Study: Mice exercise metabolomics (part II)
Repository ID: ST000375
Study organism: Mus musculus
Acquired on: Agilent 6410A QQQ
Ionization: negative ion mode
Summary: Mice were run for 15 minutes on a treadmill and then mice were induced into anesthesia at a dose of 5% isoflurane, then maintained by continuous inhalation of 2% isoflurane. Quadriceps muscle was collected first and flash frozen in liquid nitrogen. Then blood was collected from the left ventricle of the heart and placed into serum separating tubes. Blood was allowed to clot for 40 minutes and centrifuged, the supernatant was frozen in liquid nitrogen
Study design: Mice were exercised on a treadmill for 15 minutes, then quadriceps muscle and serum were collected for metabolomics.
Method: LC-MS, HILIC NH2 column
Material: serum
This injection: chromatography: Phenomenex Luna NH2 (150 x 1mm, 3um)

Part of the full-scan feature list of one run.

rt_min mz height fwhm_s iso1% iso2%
21.68 565.950 1.3e3 9 - -
21.68 414.880 1.1e3 12 - -
21.68 638.031 1.0e3 48 - -
21.68 578.819 8.8e2 23 - -
21.68 184.991 8.3e2 9 - -
21.68 587.958 7.9e2 9 - -
21.69 534.811 1.5e3 20 51 42
21.69 543.946 1.4e3 9 - -
21.69 397.868 1.3e3 79 - -
21.69 547.946 1.2e3 9 - -
21.69 476.843 1.2e3 13 - -
21.69 552.816 7.6e2 9 46 -
21.71 372.973 1.3e3 39 - -
21.71 414.876 1.3e3 36 32 -
21.71 473.848 9.1e2 11 - -
21.71 448.004 7.6e2 8 - -
21.71 354.955 7.2e2 16 - -
21.71 325.021 7.0e2 30 - -
21.71 197.039 6.7e2 17 - -
21.73 198.961 1.3e3 7 - -
21.73 475.848 1.3e3 14 - -
21.73 549.953 1.2e3 12 - -
21.73 427.027 1.1e3 10 - -
21.73 184.988 1.0e3 3 - -
21.74 275.023 6.9e2 12 - -
21.76 176.051 1.2e3 8 - -
21.76 456.832 1.2e3 99 - -
21.76 398.865 9.0e2 63 - -
21.76 290.907 7.5e2 15 - -
21.77 314.911 1.8e3 10 - -
21.79 350.864 1.0e3 12 - -
21.79 199.810 8.1e2 13 - -
21.79 230.922 7.0e2 8 - -
21.79 552.822 6.5e2 28 - -
21.82 311.912 1.5e3 92 - -
21.82 332.918 1.4e3 55 - -
21.82 257.823 1.3e3 21 - -
21.82 477.271 6.8e2 15 - -
21.84 155.949 1.1e3 55 - -
21.84 289.912 9.3e2 21 - -
